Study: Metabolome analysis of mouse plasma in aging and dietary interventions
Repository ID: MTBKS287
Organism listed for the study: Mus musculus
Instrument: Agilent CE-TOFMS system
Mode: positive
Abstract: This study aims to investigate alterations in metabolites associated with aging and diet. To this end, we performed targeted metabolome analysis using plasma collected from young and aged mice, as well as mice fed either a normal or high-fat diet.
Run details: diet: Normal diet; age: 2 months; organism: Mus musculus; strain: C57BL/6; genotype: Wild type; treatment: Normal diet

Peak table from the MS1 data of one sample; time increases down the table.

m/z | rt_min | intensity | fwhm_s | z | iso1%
66.531 | 29.44 | 5.0e3 | 7 | - | -
66.578 | 29.46 | 4.8e3 | 8 | - | -
87.080 | 29.47 | 2.9e3 | 23 | - | -
66.540 | 29.50 | 4.9e3 | 8 | - | -
68.997 | 29.55 | 5.3e3 | 6 | - | -
66.024 | 29.56 | 9.0e3 | 5 | - | -
297.239 | 29.56 | 2.6e3 | 15 | - | -
66.983 | 29.57 | 3.1e3 | 5 | - | -
165.013 | 29.64 | 2.5e3 | 5 | - | -
135.002 | 29.65 | 8.7e3 | 12 | - | -
219.055 | 29.65 | 8.1e3 | 7 | - | -
162.991 | 29.65 | 6.6e3 | 7 | - | -
165.058 | 29.65 | 4.0e3 | 11 | - | -
84.962 | 29.65 | 3.9e3 | 12 | - | -
182.033 | 29.65 | 2.5e3 | 5 | - | -
457.346 | 29.65 | 2.5e3 | 13 | - | -
66.851 | 29.67 | 3.7e3 | 5 | - | -
66.874 | 29.67 | 3.5e3 | 9 | - | -
369.302 | 29.70 | 4.4e3 | 123 | - | -
67.266 | 29.73 | 2.7e3 | 5 | - | -
74.135 | 29.74 | 2.6e3 | 5 | - | -
165.063 | 29.75 | 3.5e3 | 4 | - | -
68.022 | 29.76 | 4.2e3 | 11 | - | -
67.276 | 29.78 | 2.7e3 | 7 | - | -
65.996 | 29.79 | 8.7e3 | 11 | - | -
66.371 | 29.79 | 5.9e3 | 3 | - | -
51.106 | 29.79 | 2.6e3 | 31 | - | -
116.986 | 29.80 | 4.4e3 | 9 | - | -
425.220 | 29.81 | 6.5e3 | 9 | - | -
377.330 | 29.84 | 3.6e3 | 241 | - | -
64.984 | 29.85 | 2.8e3 | 5 | - | -
66.446 | 29.87 | 5.7e3 | 5 | - | -
97.212 | 29.87 | 3.6e3 | 5 | - | -
83.149 | 29.87 | 3.1e3 | 24 | - | -
67.332 | 29.88 | 2.6e3 | 4 | - | -
66.028 | 29.89 | 8.7e3 | 11 | - | -
165.059 | 29.89 | 3.3e3 | 11 | - | -
67.171 | 29.90 | 3.3e3 | 5 | - | -
457.353 | 29.90 | 2.8e3 | 23 | - | -
65.813 | 29.91 | 1.2e4 | 4 | - | -
107.072 | 29.94 | 3.4e3 | 7 | - | -
183.211 | 29.94 | 2.5e3 | 345 | - | -
116.996 | 30.00 | 5.5e3 | 7 | - | -
165.063 | 30.01 | 3.4e3 | 7 | - | -
84.962 | 30.01 | 2.8e3 | 10 | - | -
66.597 | 30.03 | 4.6e3 | 5 | - | -
66.160 | 30.04 | 1.3e4 | 7 | - | -
68.998 | 30.05 | 5.3e3 | 112 | - | -
66.371 | 30.08 | 5.9e3 | 5 | - | -
66.343 | 30.09 | 6.3e3 | 5 | - | -
66.775 | 30.11 | 3.8e3 | 8 | - | -
134.996 | 30.13 | 4.3e3 | 3 | - | -
297.239 | 30.13 | 2.9e3 | 23 | 1 | 24
65.986 | 30.14 | 8.7e3 | 7 | - | -
116.986 | 30.15 | 5.1e3 | 5 | - | -
164.984 | 30.15 | 2.6e3 | 23 | - | -
83.149 | 30.16 | 2.8e3 | 16 | - | -
65.864 | 30.17 | 1.1e4 | 5 | - | -
64.979 | 30.19 | 2.6e3 | 7 | - | -
66.024 | 30.20 | 8.5e3 | 3 | - | -
135.002 | 30.21 | 5.9e3 | 3 | - | -
162.991 | 30.21 | 4.0e3 | 9 | - | -
165.059 | 30.21 | 3.8e3 | 14 | - | -
87.080 | 30.23 | 2.6e3 | 10 | - | -
66.474 | 30.25 | 5.4e3 | 5 | - | -
457.353 | 30.26 | 3.0e3 | 83 | - | -
66.248 | 30.30 | 8.1e3 | 7 | - | -
66.014 | 30.33 | 8.7e3 | 6 | - | -
67.026 | 30.33 | 3.2e3 | 9 | - | -
84.962 | 30.36 | 3.9e3 | 51 | - | -
182.038 | 30.36 | 2.6e3 | 5 | - | -
134.997 | 30.37 | 6.9e3 | 15 | - | -
162.990 | 30.37 | 5.2e3 | 31 | - | -
67.138 | 30.37 | 4.1e3 | 5 | - | -
66.747 | 30.37 | 4.0e3 | 5 | - | -
66.936 | 30.40 | 3.3e3 | 6 | - | -
107.073 | 30.41 | 3.9e3 | 26 | - | -
66.785 | 30.41 | 3.8e3 | 5 | - | -
425.219 | 30.44 | 6.8e3 | 14 | - | -
297.239 | 30.46 | 2.6e3 | 5 | - | -
65.864 | 30.49 | 1.1e4 | 5 | - | -
83.149 | 30.49 | 2.9e3 | 20 | - | -
67.327 | 30.50 | 2.6e3 | 10 | - | -
425.213 | 30.51 | 6.7e3 | 57 | - | -
66.723 | 30.51 | 4.2e3 | 6 | - | -
135.002 | 30.55 | 5.5e3 | 4 | - | -
68.018 | 30.55 | 4.3e3 | 4 | - | -
66.785 | 30.56 | 3.8e3 | 5 | - | -
182.033 | 30.56 | 2.9e3 | 13 | - | -
385.291 | 30.57 | 2.5e3 | 13 | - | -
97.171 | 30.58 | 6.2e3 | 172 | - | -
297.239 | 30.60 | 2.7e3 | 9 | - | -
66.253 | 30.61 | 7.6e3 | 6 | - | -
66.756 | 30.61 | 4.0e3 | 20 | - | -
116.986 | 30.64 | 5.1e3 | 18 | - | -
66.521 | 30.65 | 5.1e3 | 8 | - | -
66.705 | 30.66 | 3.8e3 | 6 | - | -
117.010 | 30.66 | 3.0e3 | 15 | - | -
51.105 | 30.66 | 2.6e3 | 103 | - | -
66.160 | 30.67 | 1.2e4 | 5 | - | -
425.220 | 30.67 | 6.3e3 | 7 | - | -
66.568 | 30.68 | 4.6e3 | 4 | - | -
68.023 | 30.69 | 4.0e3 | 11 | - | -
165.058 | 30.70 | 3.5e3 | 39 | - | -
134.997 | 30.71 | 5.3e3 | 4 | - | -
67.011 | 30.73 | 3.1e3 | 7 | - | -
107.073 | 30.77 | 3.6e3 | 20 | - | -
66.436 | 30.78 | 5.3e3 | 3 | - | -
116.986 | 30.78 | 5.1e3 | 8 | - | -
67.190 | 30.78 | 3.0e3 | 5 | - | -
66.568 | 30.83 | 4.8e3 | 13 | - | -
83.149 | 30.83 | 2.8e3 | 15 | - | -
74.135 | 30.84 | 2.6e3 | 4 | - | -
68.023 | 30.85 | 3.9e3 | 11 | - | -
425.212 | 30.87 | 6.3e3 | 11 | - | -
66.024 | 30.89 | 8.7e3 | 19 | - | -
97.211 | 30.89 | 2.6e3 | 5 | - | -
66.455 | 30.91 | 5.3e3 | 10 | - | -
68.019 | 30.91 | 3.5e3 | 6 | - | -
67.175 | 30.91 | 3.4e3 | 5 | - | -
116.996 | 30.94 | 6.8e3 | 31 | - | -
111.991 | 30.94 | 3.3e3 | 5 | - | -
66.672 | 30.95 | 4.1e3 | 3 | - | -
165.063 | 30.95 | 3.6e3 | 7 | - | -
65.808 | 30.96 | 1.1e4 | 9 | - | -
182.033 | 31.06 | 3.0e3 | 93 | - | -
116.991 | 31.07 | 6.3e3 | 5 | - | -
165.063 | 31.07 | 4.0e3 | 4 | - | -
135.002 | 31.08 | 5.9e3 | 11 | - | -
66.992 | 31.09 | 3.1e3 | 5 | - | -
151.095 | 31.10 | 3.4e3 | 4 | - | -
65.958 | 31.11 | 9.4e3 | 6 | - | -
66.249 | 31.14 | 7.9e3 | 5 | - | -
83.149 | 31.14 | 2.8e3 | 3 | - | -
134.996 | 31.15 | 4.6e3 | 5 | - | -
68.018 | 31.16 | 4.2e3 | 20 | - | -
107.073 | 31.16 | 3.6e3 | 17 | - | -
66.568 | 31.19 | 4.6e3 | 4 | - | -
116.986 | 31.19 | 4.4e3 | 3 | - | -
117.009 | 31.20 | 2.8e3 | 3 | - | -
66.160 | 31.21 | 1.3e4 | 12 | - | -
66.926 | 31.21 | 3.3e3 | 6 | - | -
197.224 | 31.21 | 2.6e3 | 11 | - | -
66.230 | 31.23 | 8.5e3 | 7 | - | -
65.878 | 31.24 | 1.0e4 | 5 | - | -
297.239 | 31.24 | 2.7e3 | 44 | - | -
135.002 | 31.25 | 5.9e3 | 5 | - | -
116.996 | 31.26 | 5.7e3 | 6 | - | -
162.990 | 31.27 | 5.6e3 | 61 | - | -
66.724 | 31.27 | 4.0e3 | 7 | - | -
165.059 | 31.27 | 3.9e3 | 18 | - | -
84.962 | 31.27 | 3.8e3 | 39 | - | -
66.540 | 31.28 | 4.8e3 | 6 | - | -
67.323 | 31.29 | 2.7e3 | 5 | - | -
66.521 | 31.30 | 5.0e3 | 4 | - | -
425.220 | 31.31 | 6.8e3 | 25 | - | -
97.211 | 31.31 | 2.7e3 | 6 | - | -
425.212 | 31.33 | 6.1e3 | 10 | - | -
66.408 | 31.33 | 5.9e3 | 5 | - | -
64.018 | 31.40 | 4.5e3 | 93 | - | -
385.291 | 31.43 | 2.7e3 | 25 | - | -
151.089 | 31.45 | 4.0e3 | 11 | - | -
66.785 | 31.45 | 3.7e3 | 5 | - | -
67.295 | 31.45 | 2.7e3 | 7 | - | -
425.213 | 31.47 | 6.1e3 | 5 | - | -
74.136 | 31.47 | 2.6e3 | 4 | - | -
117.008 | 31.48 | 3.0e3 | 5 | - | -
65.902 | 31.50 | 1.0e4 | 9 | - | -
66.024 | 31.51 | 8.6e3 | 5 | - | -
68.022 | 31.54 | 4.0e3 | 6 | - | -
67.228 | 31.54 | 2.9e3 | 6 | - | -
87.080 | 31.54 | 2.7e3 | 81 | - | -
66.813 | 31.55 | 3.8e3 | 10 | - | -
66.954 | 31.55 | 3.2e3 | 7 | - | -
66.978 | 31.55 | 3.1e3 | 10 | - | -
67.002 | 31.55 | 3.0e3 | 9 | - | -
135.002 | 31.56 | 6.3e3 | 17 | - | -
116.997 | 31.56 | 5.7e3 | 7 | - | -
66.230 | 31.57 | 8.0e3 | 8 | - | -
165.059 | 31.58 | 3.7e3 | 10 | - | -
67.290 | 31.59 | 2.6e3 | 7 | - | -
66.380 | 31.63 | 6.0e3 | 6 | - | -
425.220 | 31.65 | 6.8e3 | 13 | - | -
68.996 | 31.65 | 5.5e3 | 9 | - | -
65.986 | 31.67 | 8.9e3 | 7 | - | -
83.149 | 31.67 | 2.9e3 | 10 | - | -
67.332 | 31.69 | 2.7e3 | 7 | - | -
67.314 | 31.73 | 2.6e3 | 5 | - | -
66.738 | 31.74 | 3.8e3 | 7 | - | -
134.997 | 31.76 | 6.5e3 | 14 | - | -
165.059 | 31.76 | 3.7e3 | 17 | - | -
97.212 | 31.76 | 2.5e3 | 4 | - | -
107.069 | 31.77 | 3.8e3 | 7 | - | -
67.295 | 31.77 | 2.5e3 | 4 | - | -
425.220 | 31.78 | 6.3e3 | 4 | 1 | 30
66.978 | 31.79 | 3.1e3 | 5 | - | -
66.258 | 31.80 | 7.5e3 | 6 | - | -
151.089 | 31.83 | 4.0e3 | 15 | - | -
107.073 | 31.83 | 3.9e3 | 5 | - | -
66.719 | 31.84 | 4.2e3 | 3 | - | -
